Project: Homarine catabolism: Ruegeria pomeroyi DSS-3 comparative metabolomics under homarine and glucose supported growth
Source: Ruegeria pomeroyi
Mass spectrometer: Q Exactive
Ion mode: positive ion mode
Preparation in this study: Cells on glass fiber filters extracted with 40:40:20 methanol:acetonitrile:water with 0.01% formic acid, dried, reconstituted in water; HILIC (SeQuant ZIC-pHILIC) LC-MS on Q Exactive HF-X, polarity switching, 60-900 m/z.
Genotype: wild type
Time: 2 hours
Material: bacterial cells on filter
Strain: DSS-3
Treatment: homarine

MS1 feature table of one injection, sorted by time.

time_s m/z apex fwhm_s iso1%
622 275.091 2.9e4 52 -
622 329.280 1.7e4 52 -
623 294.877 1.8e4 47 -
625 155.154 5.5e4 31 -
626 205.068 4.1e4 13 -
626 236.073 3.2e4 56 -
627 78.956 2.7e4 55 -
627 107.967 1.8e4 29 -
628 316.188 6.6e4 60 20
628 137.984 3.4e4 24 -
628 339.264 2.3e4 50 -
630 810.132 2.0e4 16 -
631 137.082 1.9e5 4 -
631 117.114 1.9e5 4 -
631 145.097 1.8e5 4 -
631 84.056 1.8e5 4 -
631 136.087 1.7e5 7 -
631 100.087 1.7e5 9 -
631 76.076 1.6e5 4 -
631 124.041 1.6e5 27 -
631 99.092 1.5e5 7 -
631 116.071 1.5e5 4 -
631 125.082 1.5e5 4 -
631 151.098 1.4e5 4 -
631 117.103 1.4e5 4 -
631 111.056 1.4e5 4 -
631 132.077 1.4e5 4 -
631 125.071 1.3e5 4 -
631 85.040 1.3e5 5 -
631 138.066 1.2e5 4 -
631 176.140 1.2e5 4 -
631 109.076 1.1e5 4 -
631 130.061 1.1e5 4 -
631 156.991 1.1e5 8 -
631 113.046 1.1e5 4 -
631 112.051 1.1e5 5 -
631 115.051 1.0e5 4 -
631 127.050 9.8e4 7 -
631 100.040 9.5e4 4 -
631 147.077 9.3e4 7 -
631 127.062 8.7e4 6 -
631 153.077 8.4e4 6 -
631 130.050 8.3e4 13 -
631 133.061 8.2e4 4 -
631 113.108 8.1e4 6 -
631 157.097 7.4e4 6 -
631 181.012 7.2e4 5 -
631 108.056 7.2e4 4 -
631 105.067 7.1e4 6 -
631 174.087 6.9e4 7 -
631 124.100 6.9e4 8 -
631 119.082 6.7e4 5 -
631 159.077 6.3e4 7 -
631 96.056 6.0e4 4 -
631 85.052 5.8e4 4 -
631 138.055 5.7e4 4 -
631 173.092 5.5e4 4 -
631 268.104 5.1e4 6 -
631 72.045 5.1e4 4 -
631 195.124 5.0e4 4 -
631 206.103 4.9e4 5 -
631 114.055 4.8e4 5 -
631 195.088 4.8e4 6 -
631 92.071 4.8e4 4 -
631 111.067 4.6e4 4 -
631 82.014 4.2e4 46 -
631 176.092 4.0e4 5 -
631 159.113 4.0e4 6 -
631 154.060 3.9e4 7 -
631 146.081 3.6e4 8 -
631 132.102 3.5e4 5 -
631 148.097 3.3e4 9 -
631 125.108 3.3e4 41 -
631 128.071 3.1e4 6 -
631 166.072 2.9e4 5 -
631 96.081 2.8e4 30 -
631 155.118 2.7e4 19 -
631 104.107 2.5e4 14 -
631 204.124 2.5e4 8 -
631 154.086 2.3e4 18 -
631 198.124 2.2e4 33 -
631 157.170 2.1e4 15 -
631 234.134 2.1e4 7 -
631 144.102 2.1e4 29 -
631 216.097 2.0e4 8 -
631 129.139 1.8e4 27 -
631 233.112 1.7e4 44 -
631 154.044 1.7e4 52 -
631 185.129 1.6e4 39 -
632 164.030 2.8e4 14 -
632 129.041 2.4e4 9 -
632 215.038 2.2e4 12 -
633 233.063 4.1e4 16 -
633 189.985 2.6e4 11 -
633 234.185 2.1e4 55 -
633 214.004 1.9e4 10 -
633 233.036 1.8e4 11 -
633 130.967 1.6e4 15 -
634 174.011 1.7e5 12 -
634 152.029 1.3e5 11 -
634 171.074 4.7e4 11 -
634 234.070 3.7e4 11 -
635 124.076 2.0e4 25 -
636 191.103 1.8e5 10 10
636 213.085 1.8e4 7 -
637 60.058 1.4e5 12 -
637 291.119 3.2e4 9 -
637 106.053 2.0e4 6 -
637 174.076 2.0e4 13 -
637 199.169 1.7e4 52 -
640 130.086 9.9e4 16 -
640 384.358 1.6e4 49 -
641 137.984 4.3e4 34 -
641 202.922 1.7e4 41 -
642 278.903 6.8e4 52 -
644 300.977 6.1e4 50 29
645 299.943 4.4e4 46 -
645 198.950 2.7e4 46 -
645 95.044 2.7e4 29 -
645 84.058 1.8e4 57 -
645 294.973 1.6e4 35 -
646 400.888 3.4e4 59 -
647 300.885 2.4e4 44 -
647 168.946 2.2e4 37 -
648 144.928 7.6e4 53 -
648 197.009 2.7e4 38 -
648 136.971 2.2e4 35 -
648 162.929 2.1e4 39 -
648 157.029 2.0e4 54 -
648 258.917 2.0e4 44 -
648 89.108 1.7e4 31 -
649 62.983 8.8e4 58 -
649 298.909 3.4e4 23 -
649 173.129 2.1e4 57 -
649 416.847 1.6e4 13 -
650 120.973 4.0e4 45 -
650 356.881 3.4e4 52 -
650 203.956 1.8e4 38 -
651 278.995 5.3e4 51 -
651 218.937 5.0e4 49 -
651 163.033 3.3e4 56 -
651 250.178 2.6e4 58 -
651 180.121 2.6e4 29 -
651 199.984 2.1e4 28 -
651 100.025 1.6e4 55 -
652 60.058 1.6e5 13 -
652 122.007 8.2e4 56 -
652 105.043 4.8e4 64 -
653 94.066 1.2e5 55 -
653 164.101 5.2e4 36 -
653 170.131 3.8e4 34 -
654 182.131 3.9e4 32 -
654 302.974 1.7e4 22 -
654 243.207 1.6e4 13 -
655 186.944 3.3e4 35 -
655 259.951 3.0e4 30 -
656 168.121 3.3e4 37 -
656 182.048 1.7e4 13 -
656 252.046 1.6e4 38 -
657 356.081 3.1e4 14 -
657 60.067 2.7e4 52 -
657 174.088 1.8e4 24 -
659 90.056 1.9e5 5 -
659 60.058 1.5e5 10 -
659 353.131 2.8e4 12 -
660 334.087 1.9e4 12 -
660 235.913 1.7e4 55 -
662 334.099 5.4e4 11 -
662 272.124 1.7e4 12 -
662 84.912 1.7e4 51 -
662 170.045 1.6e4 4 -
663 152.101 6.5e4 41 -
663 63.064 2.7e4 61 -
663 160.061 2.6e4 10 -
663 328.091 2.2e4 9 -
664 232.019 8.2e4 11 -
664 210.038 3.0e4 12 -
664 247.993 1.6e4 9 -
665 254.001 2.8e4 11 -
666 188.056 5.1e4 12 -
666 238.123 4.2e4 8 -
666 114.055 2.9e4 16 -
666 97.065 1.9e4 54 -
667 64.017 1.7e5 37 -
667 91.055 4.0e4 51 -
667 171.051 3.7e4 8 -
667 213.074 3.4e4 5 -
667 143.154 3.3e4 45 -
667 270.119 2.1e4 4 -
667 164.007 2.1e4 10 -
668 60.058 1.9e5 4 -
668 134.101 1.1e5 10 -
668 197.096 9.1e4 10 -
668 137.038 6.8e4 10 -
668 151.035 4.2e4 57 -
668 196.062 4.1e4 11 -
668 139.092 3.1e4 29 -
668 139.050 2.8e4 9 -
669 182.078 4.7e4 32 -
669 140.037 3.2e4 31 -
669 261.112 7.6e4 6 -
669 365.106 7.2e4 26 -
669 217.107 2.8e4 15 -
669 195.028 2.8e4 14 -
670 283.094 5.1e4 7 -
671 337.109 1.1e5 11 -
671 187.030 5.9e4 12 -
671 136.076 3.5e4 24 -
672 207.014 1.2e5 12 -
672 190.050 5.7e4 83 -
672 161.129 5.0e4 20 -
672 483.166 4.7e4 9 -
672 147.541 4.5e4 11 -
672 123.830 3.2e4 12 -
673 85.029 7.3e4 12 -
673 213.022 6.0e4 17 -
673 170.056 4.0e4 13 -
674 337.097 1.6e5 11 -
674 293.145 1.5e5 7 -
674 205.130 1.3e5 11 -
674 359.091 1.0e5 13 -
674 251.099 8.2e4 12 -
674 505.148 7.0e4 10 -
674 112.040 6.3e4 12 -
674 331.092 6.3e4 11 -
674 235.081 3.4e4 6 -
675 210.072 1.9e5 12 -
675 125.071 1.1e5 13 -
675 461.184 6.7e4 7 -
675 193.058 6.5e4 12 -
675 226.050 6.1e4 12 -
675 226.788 5.5e4 9 -
675 136.022 3.2e4 39 -
676 431.033 1.5e5 17 -
676 348.070 1.1e5 11 -
676 228.069 7.0e4 29 -
676 107.061 6.1e4 13 -
676 146.614 5.3e4 14 -
676 150.027 5.1e4 17 -
676 313.143 5.1e4 84 -
676 95.013 4.7e4 11 -
676 543.089 3.9e4 9 -
676 60.067 3.6e4 13 -
676 119.072 3.2e4 10 -
677 131.047 1.4e5 12 -
677 352.058 7.2e4 11 -
677 267.077 5.3e4 14 -
677 91.055 4.7e4 20 -
677 85.042 3.7e4 13 -
677 233.915 3.0e4 9 -
678 120.066 5.8e4 15 -
678 141.047 5.7e4 15 -
678 139.123 5.4e4 105 -
678 220.133 5.2e4 26 -
678 89.072 4.1e4 11 -
678 98.061 3.5e4 9 -
678 143.154 3.4e4 9 -
678 352.259 3.2e4 21 -
678 198.186 3.1e4 9 -
679 209.038 1.2e5 16 -
679 453.015 8.9e4 11 -
679 474.997 3.7e4 11 -
679 120.078 2.5e4 7 -
680 355.074 1.4e5 25 -
680 258.110 9.0e4 12 -
680 397.020 8.2e4 15 -
680 132.077 6.3e4 11 -
680 355.061 4.7e4 10 -
680 137.984 4.0e4 18 -
680 230.248 3.1e4 12 -
680 173.092 8.3e4 10 -
680 141.000 7.5e4 10 -
680 123.056 7.5e4 32 -
680 133.061 6.7e4 16 -
680 151.035 4.8e4 24 -
680 226.180 4.1e4 6 -
680 142.052 3.1e4 16 -
680 95.050 2.6e4 5 -
682 173.081 2.2e4 6 -
682 140.959 2.1e4 10 -
682 98.985 1.7e4 5 -
682 416.051 4.8e4 11 -
682 107.071 2.4e4 11 -
682 259.951 2.3e4 8 -
682 170.131 1.8e4 8 -
683 95.086 2.9e4 20 -
683 185.129 2.0e4 10 -
683 154.123 1.9e4 9 -
683 155.054 1.9e4 10 -
684 278.995 4.8e4 12 -
684 144.928 3.9e4 13 -
684 274.274 2.5e4 14 -
684 111.067 1.7e4 9 -
685 278.903 6.1e4 13 -
685 218.936 3.4e4 8 -
685 197.009 2.5e4 10 -
685 222.112 2.3e4 11 -
685 105.954 1.7e4 10 -
685 188.055 1.6e4 6 -
685 244.093 1.6e4 6 -
686 217.082 7.1e4 9 -
686 300.977 4.9e4 13 31
686 236.073 2.8e4 16 -
686 299.943 2.8e4 7 -
686 140.037 2.7e4 18 -
686 106.053 2.7e4 9 -
686 242.223 2.6e4 13 -
686 239.064 2.5e4 9 -
686 142.123 2.0e4 11 -
686 179.126 1.6e4 9 -
687 316.188 4.9e4 17 -
687 316.099 2.7e4 6 -
687 250.178 2.4e4 9 -
687 157.029 2.2e4 11 -
688 261.121 6.2e4 18 -
688 157.097 1.8e4 8 -
689 81.045 9.8e4 310 -
689 365.977 2.9e4 8 -
689 130.967 2.0e4 8 -
690 233.038 1.1e5 11 -
690 190.071 8.4e4 11 -
690 212.053 8.0e4 7 -
690 136.061 4.5e4 43 -
691 214.006 9.6e4 9 -
691 377.056 4.9e4 32 -
691 232.004 4.4e4 11 -
691 146.093 2.6e4 11 -
691 235.036 2.6e4 5 -
691 286.249 2.5e4 9 -
691 150.091 2.5e4 9 -
691 84.056 2.3e4 13 -
691 229.067 2.2e4 6 -
691 243.207 2.1e4 12 -
691 151.097 1.8e4 8 -
691 181.012 1.6e4 9 -
692 115.087 2.3e4 11 -
692 403.112 2.1e4 8 -
692 338.081 1.7e4 8 -
693 145.986 7.7e4 128 -
693 308.091 3.2e4 11 -
693 153.091 2.5e4 17 -
693 84.912 2.0e4 11 -
694 85.029 8.3e4 5 -
694 361.047 6.9e4 21 -
694 167.154 3.3e4 10 -
694 147.984 3.2e4 16 -
694 294.206 3.1e4 19 -
694 245.096 2.5e4 11 -
695 677.131 4.4e4 4 -
695 217.107 3.5e4 5 -
695 249.016 3.4e4 9 -
695 112.087 4.6e4 26 -
695 85.051 3.6e4 9 -
695 340.081 2.9e4 7 -
695 139.050 2.5e4 16 -
697 97.084 2.2e4 11 -
697 361.059 1.7e5 21 -
697 207.998 9.8e4 21 -
697 486.118 7.6e4 19 -
697 162.009 5.8e4 13 -
697 112.112 5.4e4 57 -
697 102.034 5.1e4 20 -
697 103.956 3.1e4 13 -
698 250.051 1.6e5 16 -
698 333.060 1.5e5 20 -
698 508.100 1.1e5 20 -
698 141.000 8.6e4 37 -
698 115.051 2.8e4 6 -
700 480.114 1.8e5 15 -
700 138.091 1.1e5 120 -
700 248.020 1.1e5 11 -
700 270.148 7.8e4 14 -
700 148.529 7.6e4 6 -
700 115.123 6.7e4 85 -
700 105.045 5.7e4 21 -
700 60.067 5.5e4 26 -
700 82.066 5.5e4 13 -
701 186.017 1.4e5 16 -
701 318.085 1.3e5 17 -
701 148.027 9.2e4 10 -
701 147.092 8.5e4 45 -
701 172.060 8.4e4 13 -
701 107.061 7.5e4 16 -
701 85.042 7.2e4 16 -
701 396.395 4.6e4 29 -
702 94.046 1.8e5 130 -
702 95.025 1.8e5 253 -
702 125.071 1.5e5 16 -
702 304.015 7.9e4 7 -
702 383.041 7.1e4 21 -
702 152.047 6.5e4 547 -
702 355.042 6.1e4 23 -
702 268.061 6.0e4 25 -
702 341.062 5.7e4 18 -
702 161.096 5.4e4 16 -
702 73.077 4.3e4 27 -
703 131.047 1.2e5 14 -
703 147.593 1.1e5 10 -
703 227.034 8.5e4 15 -
703 226.782 6.7e4 12 -
